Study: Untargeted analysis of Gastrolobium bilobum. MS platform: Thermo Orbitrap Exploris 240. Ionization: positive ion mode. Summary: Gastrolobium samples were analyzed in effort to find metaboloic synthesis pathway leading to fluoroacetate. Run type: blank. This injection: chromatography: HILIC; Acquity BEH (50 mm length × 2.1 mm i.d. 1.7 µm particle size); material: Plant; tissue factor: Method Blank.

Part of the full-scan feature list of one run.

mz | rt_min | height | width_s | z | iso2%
296.2584 | 0.18 | 4.1e6 | 1 | 1 | -
366.3002 | 0.18 | 3.6e6 | 1 | 1 | -
376.3187 | 0.18 | 2.6e6 | 1 | 1 | -
424.3639 | 0.18 | 2.4e6 | 1 | 1 | 22
59.0604 | 0.18 | 2.7e7 | 2 | - | -
401.2403 | 0.18 | 1.0e7 | 1 | 1 | 7
308.2948 | 0.18 | 9.5e6 | 1 | 1 | -
370.3316 | 0.18 | 7.0e6 | 1 | 1 | -
368.3158 | 0.18 | 4.9e6 | 1 | 1 | -
242.2114 | 0.18 | 4.3e6 | 1 | 1 | -
256.2272 | 0.18 | 3.3e6 | 1 | 1 | -
350.3053 | 0.18 | 2.4e6 | 2 | 1 | -
228.1957 | 0.18 | 6.7e7 | 2 | 1 | 1
214.1801 | 0.18 | 4.3e6 | 2 | 1 | -
384.3107 | 0.18 | 2.9e6 | 1 | - | -
425.1361 | 0.19 | 6.9e6 | 1 | 1 | 6
409.1619 | 0.19 | 5.6e6 | 1 | 1 | -
240.1958 | 0.19 | 2.3e6 | 1 | - | -
404.2066 | 0.19 | 2.9e8 | 1 | 1 | 4
387.1800 | 0.19 | 6.3e7 | 1 | 1 | 3
267.1227 | 0.19 | 3.1e6 | 1 | 1 | -
207.1591 | 0.19 | 2.6e6 | 1 | - | -
445.2331 | 0.19 | 4.2e7 | 1 | 1 | 5
431.2174 | 0.19 | 1.5e7 | 1 | 1 | 4
200.1645 | 0.19 | 2.8e6 | 1 | 1 | -
432.2378 | 0.19 | 6.8e6 | 1 | 1 | 5
268.2118 | 0.19 | 3.1e6 | 1 | 1 | -
372.3474 | 0.19 | 2.3e6 | 1 | 1 | -
231.0932 | 0.20 | 7.5e6 | 1 | 1 | -
341.2797 | 0.20 | 4.4e7 | 1 | 1 | 2
399.3329 | 0.20 | 5.4e6 | 1 | 1 | 3
56.0495 | 0.20 | 2.6e6 | 2 | - | -
59.0604 | 0.21 | 3.4e7 | 1 | - | -
59.0604 | 0.21 | 3.5e7 | 1 | - | -
54.0338 | 0.21 | 2.9e7 | 1 | - | -
461.2943 | 0.21 | 2.5e7 | 1 | 1 | 4
519.3474 | 0.21 | 2.9e6 | 1 | 1 | 6
67.0416 | 0.21 | 4.0e6 | 1 | - | -
95.0603 | 0.22 | 3.2e6 | 40 | - | -
80.0369 | 0.22 | 2.5e6 | 1 | - | -
54.0338 | 0.22 | 2.8e7 | 1 | - | -
54.0338 | 0.23 | 2.6e7 | 0 | - | -
54.0338 | 0.23 | 3.0e7 | 1 | - | -
305.2183 | 0.23 | 5.8e6 | 1 | 1 | 1
327.2003 | 0.23 | 3.8e6 | 1 | 1 | 2
59.0604 | 0.23 | 3.9e7 | 1 | 1 | -
188.0930 | 0.24 | 1.8e7 | 1 | 1 | -
54.0338 | 0.24 | 2.9e7 | 1 | - | -
81.0447 | 0.24 | 1.4e7 | 1 | - | -
244.1907 | 0.24 | 5.5e6 | 1 | 1 | -
59.0603 | 0.25 | 3.8e7 | 1 | - | -
257.2224 | 0.25 | 2.8e6 | 1 | 1 | -
59.0604 | 0.25 | 3.8e7 | 1 | - | -
81.0448 | 0.25 | 1.3e7 | 1 | - | -
230.1750 | 0.25 | 5.4e6 | 1 | 1 | -
59.0603 | 0.26 | 4.3e7 | 1 | 1 | -
54.0338 | 0.26 | 3.3e7 | 2 | 1 | -
81.0447 | 0.26 | 1.5e7 | 1 | 1 | -
166.0974 | 0.26 | 5.2e6 | 63 | 1 | -
67.0417 | 0.26 | 4.1e6 | 3 | - | -
83.0603 | 0.26 | 3.0e6 | 15 | - | -
56.0495 | 0.26 | 2.7e6 | 1 | - | -
80.0369 | 0.26 | 2.3e6 | 2 | - | -
190.1186 | 0.27 | 6.5e6 | 1 | 1 | -
212.1006 | 0.27 | 2.6e6 | 1 | - | -
81.0448 | 0.27 | 1.1e7 | 1 | - | -
257.1430 | 0.27 | 2.7e7 | 1 | 1 | 4
513.2787 | 0.27 | 7.8e6 | 1 | 1 | -
315.1961 | 0.27 | 2.5e6 | 1 | 1 | -
54.0339 | 0.28 | 2.4e7 | 1 | 1 | -
230.1400 | 0.28 | 1.1e7 | 1 | 1 | 1
195.1227 | 0.28 | 1.3e7 | 1 | 1 | 1
212.1492 | 0.28 | 3.7e6 | 1 | 1 | -
74.0964 | 0.28 | 3.2e6 | 6 | - | -
59.0604 | 0.28 | 6.0e7 | 2 | 1 | -
256.1755 | 0.28 | 4.7e6 | 1 | 1 | -
239.1489 | 0.28 | 3.1e6 | 1 | 1 | -
59.0603 | 0.29 | 5.4e7 | 1 | - | -
54.0339 | 0.29 | 2.4e7 | 1 | 1 | -
54.0338 | 0.30 | 2.8e7 | 1 | - | -
54.0339 | 0.30 | 2.6e7 | 1 | - | -
54.0338 | 0.31 | 2.9e7 | 1 | - | -
67.0416 | 0.31 | 3.7e6 | 2 | - | -
54.0338 | 0.32 | 2.5e7 | 1 | - | -
81.0448 | 0.32 | 1.2e7 | 1 | 1 | -
59.0604 | 0.32 | 4.3e7 | 0 | 1 | -
56.0495 | 0.32 | 2.5e6 | 2 | - | -
54.0338 | 0.32 | 2.8e7 | 1 | - | -
74.0965 | 0.33 | 2.5e6 | 1 | - | -
81.0448 | 0.34 | 1.2e7 | 1 | 1 | -
59.0604 | 0.35 | 4.1e7 | 1 | - | -
56.0495 | 0.35 | 2.4e6 | 1 | - | -
54.0339 | 0.35 | 2.9e7 | 1 | 1 | -
81.0447 | 0.35 | 1.4e7 | 1 | 1 | -
67.0416 | 0.35 | 3.7e6 | 2 | - | -
54.0338 | 0.35 | 2.7e7 | 1 | 1 | -
59.0604 | 0.36 | 4.5e7 | 1 | 1 | -
81.0447 | 0.36 | 1.4e7 | 2 | - | -
74.0965 | 0.36 | 2.5e6 | 1 | - | -
56.0495 | 0.36 | 2.3e6 | 1 | 1 | -
59.0603 | 0.37 | 4.6e7 | 1 | 1 | -
54.0338 | 0.37 | 2.9e7 | 1 | - | -
54.0338 | 0.37 | 2.9e7 | 1 | - | -
56.0495 | 0.37 | 2.3e6 | 1 | - | -
59.0603 | 0.38 | 4.7e7 | 1 | 1 | -
59.0604 | 0.38 | 4.7e7 | 1 | 1 | -
54.0339 | 0.38 | 2.5e7 | 1 | 1 | -
81.0448 | 0.38 | 1.2e7 | 1 | - | -
54.0338 | 0.39 | 2.8e7 | 1 | 1 | -
74.0964 | 0.39 | 2.8e6 | 2 | - | -
56.0495 | 0.39 | 2.5e6 | 1 | - | -
59.0604 | 0.40 | 4.5e7 | 1 | 1 | -
59.0603 | 0.40 | 4.8e7 | 1 | 1 | -
54.0338 | 0.41 | 2.8e7 | 2 | - | -
67.0416 | 0.41 | 3.8e6 | 2 | - | -
74.0964 | 0.41 | 2.9e6 | 3 | - | -
56.0495 | 0.41 | 2.5e6 | 1 | - | -
80.0369 | 0.41 | 2.3e6 | 6 | - | -
81.0447 | 0.42 | 1.3e7 | 1 | - | -
67.0416 | 0.43 | 3.8e6 | 2 | - | -
54.0338 | 0.43 | 2.9e7 | 1 | 1 | -
54.0338 | 0.44 | 3.0e7 | 0 | 1 | -
81.0447 | 0.44 | 1.4e7 | 2 | 1 | -
56.0495 | 0.44 | 2.4e6 | 2 | - | -
59.0603 | 0.45 | 4.6e7 | 1 | - | -
54.0338 | 0.45 | 2.7e7 | 1 | 1 | -
67.0416 | 0.46 | 3.7e6 | 1 | - | -
56.0495 | 0.46 | 2.3e6 | 1 | - | -
59.0603 | 0.46 | 4.6e7 | 2 | - | -
54.0339 | 0.47 | 2.8e7 | 1 | 1 | -
81.0447 | 0.47 | 1.4e7 | 1 | - | -
54.0338 | 0.47 | 2.6e7 | 1 | 1 | -
81.0448 | 0.48 | 1.4e7 | 1 | 1 | -
74.0965 | 0.48 | 2.6e6 | 1 | - | -
59.0604 | 0.48 | 4.5e7 | 1 | 1 | -
54.0338 | 0.48 | 2.8e7 | 1 | - | -
54.0339 | 0.49 | 2.4e7 | 1 | - | -
54.0338 | 0.49 | 2.9e7 | 2 | - | -
67.0417 | 0.49 | 3.9e6 | 5 | - | -
80.0369 | 0.49 | 2.3e6 | 2 | - | -
59.0604 | 0.50 | 4.5e7 | 1 | - | -
81.0447 | 0.51 | 1.4e7 | 1 | 1 | -
56.0495 | 0.51 | 2.4e6 | 2 | - | -
81.0448 | 0.52 | 1.1e7 | 1 | - | -
59.0604 | 0.52 | 4.2e7 | 1 | - | -
59.0603 | 0.52 | 4.4e7 | 1 | - | -
74.0964 | 0.53 | 2.6e6 | 2 | - | -
81.0447 | 0.53 | 1.4e7 | 1 | - | -
56.0495 | 0.53 | 2.4e6 | 2 | - | -
59.0603 | 0.54 | 4.1e7 | 0 | 1 | -
54.0338 | 0.54 | 2.9e7 | 2 | - | -
59.0603 | 0.56 | 4.3e7 | 2 | 1 | -
54.0338 | 0.56 | 2.9e7 | 0 | 1 | -
81.0447 | 0.56 | 1.4e7 | 1 | 1 | -
59.0604 | 0.57 | 4.2e7 | 0 | 1 | -
54.0339 | 0.57 | 2.7e7 | 1 | 1 | -
54.0338 | 0.57 | 2.9e7 | 1 | 1 | -
59.0603 | 0.57 | 4.5e7 | 1 | - | -
54.0338 | 0.59 | 3.0e7 | 1 | - | -
59.0604 | 0.59 | 4.4e7 | 1 | 1 | -
54.0339 | 0.60 | 2.4e7 | 1 | - | -
81.0448 | 0.60 | 1.3e7 | 1 | - | -
56.0495 | 0.60 | 2.4e6 | 1 | - | -
54.0338 | 0.60 | 2.6e7 | 0 | - | -
74.0964 | 0.60 | 2.6e6 | 2 | - | -
59.0604 | 0.61 | 4.2e7 | 1 | - | -
54.0338 | 0.61 | 2.7e7 | 1 | - | -
59.0603 | 0.61 | 4.2e7 | 1 | - | -
81.0447 | 0.61 | 1.4e7 | 2 | 1 | -
54.0338 | 0.63 | 2.9e7 | 1 | - | -
59.0603 | 0.63 | 4.1e7 | 0 | - | -
67.0417 | 0.64 | 3.9e6 | 2 | - | -
56.0495 | 0.64 | 2.5e6 | 4 | - | -
80.0369 | 0.64 | 2.2e6 | 1 | - | -
81.0448 | 0.64 | 1.2e7 | 1 | - | -
54.0338 | 0.65 | 3.0e7 | 1 | - | -
67.0416 | 0.65 | 3.5e6 | 1 | - | -
74.0964 | 0.65 | 2.4e6 | 1 | - | -
54.0338 | 0.66 | 2.8e7 | 2 | - | -
54.0338 | 0.66 | 2.9e7 | 1 | - | -
81.0447 | 0.66 | 1.4e7 | 1 | 1 | -
67.0416 | 0.66 | 3.9e6 | 2 | - | -
81.0447 | 0.68 | 1.4e7 | 2 | 1 | -
56.0495 | 0.68 | 2.5e6 | 1 | - | -
54.0338 | 0.68 | 2.8e7 | 1 | 1 | -
59.0603 | 0.68 | 4.4e7 | 1 | - | -
56.0495 | 0.69 | 2.3e6 | 1 | - | -
54.0338 | 0.69 | 2.5e7 | 1 | - | -
59.0604 | 0.70 | 4.2e7 | 1 | - | -
74.0964 | 0.70 | 2.8e6 | 3 | - | -
54.0338 | 0.70 | 2.4e7 | 0 | - | -
59.0604 | 0.70 | 4.1e7 | 1 | - | -
54.0338 | 0.70 | 2.9e7 | 1 | - | -
67.0416 | 0.70 | 3.4e6 | 1 | - | -
74.0964 | 0.71 | 2.7e6 | 1 | - | -
54.0338 | 0.72 | 2.9e7 | 2 | 1 | -
81.0448 | 0.72 | 1.4e7 | 1 | 1 | -
56.0495 | 0.72 | 2.3e6 | 1 | - | -
81.0447 | 0.72 | 1.3e7 | 1 | 1 | -
59.0603 | 0.73 | 4.3e7 | 2 | 1 | -
